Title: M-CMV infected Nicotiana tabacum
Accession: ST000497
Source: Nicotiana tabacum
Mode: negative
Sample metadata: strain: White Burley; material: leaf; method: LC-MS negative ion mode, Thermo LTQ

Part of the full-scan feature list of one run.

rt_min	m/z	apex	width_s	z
2.30	336.2	2.2e3	3	-
2.30	385.1	2.0e3	2	-
2.30	513.2	1.2e3	10	1
2.30	321.3	8.6e2	4	-
2.30	330.2	5.3e2	14	-
2.31	215.1	3.0e3	2	1
2.31	455.2	2.2e3	2	1
2.31	196.1	7.5e2	3	-
2.31	424.2	5.5e2	4	-
2.32	592.3	1.7e3	3	-
2.32	393.2	1.0e3	3	1
2.32	343.2	7.8e2	3	-
2.32	224.3	5.9e2	6	-
2.32	319.7	5.1e2	17	-
2.33	295.5	1.1e3	4	-
2.33	628.8	5.6e2	4	-
2.33	585.3	5.6e2	4	-
2.34	307.1	4.8e3	2	1
2.34	784.2	2.3e3	2	-
2.34	289.2	1.3e3	2	-
2.34	268.1	1.3e3	2	-
2.34	361.2	6.7e2	3	-
2.34	417.3	1.6e3	4	1
2.34	265.1	1.4e3	3	-
2.34	354.2	1.3e3	3	-
2.35	349.1	1.0e3	3	-
2.35	272.3	5.9e2	5	-
2.36	280.2	9.0e2	6	-
2.36	345.0	6.7e2	3	-
2.37	450.2	2.7e3	2	1
2.37	526.1	1.9e3	3	1
2.37	458.3	8.6e2	3	-
2.38	377.3	7.4e2	7	-
2.38	527.0	5.1e2	5	-
2.39	367.2	2.7e3	3	-
2.39	390.1	2.1e3	2	-
2.39	431.1	1.5e3	2	-
2.39	404.2	1.1e3	2	-
2.39	414.1	1.0e3	2	-
2.39	356.1	9.4e2	4	-
2.39	96.2	9.2e2	8	-
2.39	371.1	8.5e2	3	-
2.39	419.2	8.4e2	4	-
2.39	405.2	8.2e2	4	-
2.39	406.2	7.5e2	3	-
2.39	415.2	5.7e2	3	-
2.39	392.1	5.7e2	10	-
2.40	192.3	1.4e3	6	-
2.40	323.1	1.1e3	2	-
2.40	386.2	9.7e2	8	-
2.40	322.4	6.2e2	2	-
2.40	459.3	5.2e2	6	-
2.41	363.2	9.5e2	5	-
2.41	482.3	5.7e2	4	-
2.41	498.4	5.2e2	8	-
2.42	354.2	1.5e3	2	-
2.42	359.2	9.1e2	9	-
2.42	383.2	8.2e2	3	-
2.42	344.7	5.6e2	3	-
2.42	362.2	5.3e2	2	-
2.42	481.1	5.2e2	4	-
2.42	521.3	5.1e2	3	-
2.43	400.2	8.4e2	6	-
2.44	236.5	1.9e3	6	-
2.44	486.3	1.2e3	4	1
2.44	441.2	8.3e2	3	-
2.44	711.4	6.5e2	6	-
2.44	471.3	5.0e2	4	-
2.45	317.7	8.4e2	4	-
2.45	307.2	7.6e2	4	-
2.45	399.1	5.5e2	8	-
2.45	446.3	5.2e2	12	-
2.45	409.2	6.6e2	4	-
2.46	195.0	2.5e3	3	-
2.46	509.2	2.1e3	2	-
2.46	238.9	1.7e3	4	-
2.46	194.1	8.3e2	3	-
2.46	240.0	6.7e2	6	-
2.46	436.0	6.3e2	8	-
2.46	298.2	5.8e2	3	-
2.47	436.2	8.6e2	11	-
2.47	295.2	7.7e2	8	-
2.47	273.0	6.6e2	4	-
2.47	306.2	5.3e2	7	-
2.48	515.1	1.6e3	2	1
2.48	533.2	7.9e2	4	1
2.48	328.2	5.2e2	16	-
2.48	476.3	5.1e2	8	-
2.49	375.2	1.1e3	2	1
2.49	397.2	8.0e2	5	-
2.49	450.3	6.0e2	3	-
2.50	349.1	4.7e3	2	1
2.50	323.1	1.6e3	3	1
2.50	527.3	1.1e3	3	-
2.50	528.2	6.8e2	5	-
2.50	438.1	5.2e2	7	-
2.50	417.3	2.5e3	3	1
2.50	416.5	1.2e3	3	-
2.50	222.2	1.0e3	4	-
2.50	86.2	1.0e3	17	-
2.51	190.3	7.9e2	16	-
2.51	388.4	5.0e2	2	-
2.52	521.1	1.5e3	2	-
2.52	322.2	6.3e2	4	-
2.53	206.2	1.2e3	7	-
2.53	356.2	9.7e2	5	-
2.53	423.3	6.3e2	3	-
2.54	244.2	5.4e2	14	-
2.55	344.2	2.1e3	2	-
2.55	345.1	1.0e3	3	1
2.55	160.2	7.2e2	14	-
2.55	367.1	2.5e3	3	1
2.55	261.1	2.3e3	2	1
2.55	432.1	6.6e2	3	-
2.56	361.2	1.7e3	3	-
2.56	433.2	1.6e3	3	1
2.56	397.2	1.3e3	3	1
2.56	432.5	7.5e2	5	-
2.56	513.1	6.5e2	9	-
2.56	475.3	5.3e2	3	-
2.57	125.1	3.8e3	3	-
2.57	365.2	2.0e3	2	-
2.57	357.2	1.8e3	3	-
2.57	714.3	9.3e2	3	-
2.57	400.7	6.2e2	6	-
2.57	266.3	5.5e2	5	-
2.58	200.1	1.2e3	3	-
2.58	358.3	7.3e2	4	-
2.58	282.6	6.8e2	5	-
2.58	280.6	6.2e2	3	-
2.59	499.4	2.5e3	2	1
2.59	111.3	2.1e3	5	-
2.59	380.5	5.1e2	5	-
2.60	403.2	1.1e3	3	-
2.60	860.4	6.0e2	4	-
2.60	427.2	5.0e2	4	-
2.60	405.1	3.0e3	2	1
2.60	388.9	6.9e2	5	-
2.61	214.1	2.1e3	3	-
2.63	371.2	2.6e3	2	1
2.63	336.2	6.1e2	4	-
2.63	352.3	5.5e2	7	-
2.64	351.1	1.3e3	4	-
2.64	342.2	9.6e2	3	-
2.64	429.3	8.9e2	4	-
2.64	343.2	6.4e2	3	-
2.64	174.1	5.4e2	5	-
2.65	859.3	1.9e3	2	1
2.65	354.7	1.7e3	4	-
2.65	463.3	1.5e3	2	1
2.65	375.3	6.8e2	5	-
2.65	335.1	5.8e2	7	-
2.66	435.3	1.1e3	4	-
2.66	355.0	1.1e3	4	-
2.66	272.2	9.1e2	5	-
2.66	243.2	1.6e3	3	-
2.67	365.1	2.5e3	2	1
2.67	481.2	2.3e3	6	1
2.67	467.3	2.2e3	3	-
2.67	287.1	8.1e2	4	-
2.67	315.1	7.2e2	11	-
2.67	364.4	7.0e2	3	-
2.67	244.1	6.3e2	7	-
2.67	466.4	5.0e2	4	-
2.68	338.1	6.0e2	3	-
2.68	341.1	5.8e2	15	-
2.69	275.0	3.5e3	3	1
2.69	214.0	2.0e3	3	-
2.69	431.3	1.4e3	3	-
2.69	407.2	1.1e3	3	-
2.69	324.3	7.6e2	4	-
2.69	358.3	7.0e2	3	-
2.70	357.1	1.4e3	3	-
2.70	465.2	9.5e2	3	-
2.70	385.3	5.5e2	4	-
2.70	828.6	5.0e2	4	-
2.71	235.1	3.4e3	3	-
2.71	305.1	2.1e3	2	-
2.71	271.1	1.6e3	2	-
2.71	415.1	1.2e3	3	-
2.71	404.2	6.6e2	4	-
2.71	458.3	6.5e2	4	-
2.71	480.4	6.0e2	9	-
2.71	586.4	5.6e2	7	-
2.72	90.3	2.5e3	15	-
2.72	543.6	5.7e2	5	-
2.73	345.1	1.3e3	3	-
2.73	417.3	1.1e3	3	-
2.73	258.4	6.6e2	5	-
2.73	937.3	6.0e2	3	1
2.74	236.8	2.6e3	5	-
2.74	259.0	1.1e3	4	-
2.74	316.4	8.4e2	4	-
2.74	526.2	6.8e2	9	-
2.74	416.4	5.3e2	9	-
2.75	243.1	2.6e3	2	-
2.75	367.2	2.5e3	2	1
2.75	389.4	1.9e3	3	-
2.75	535.4	7.2e2	3	-
2.75	349.2	5.1e2	7	-
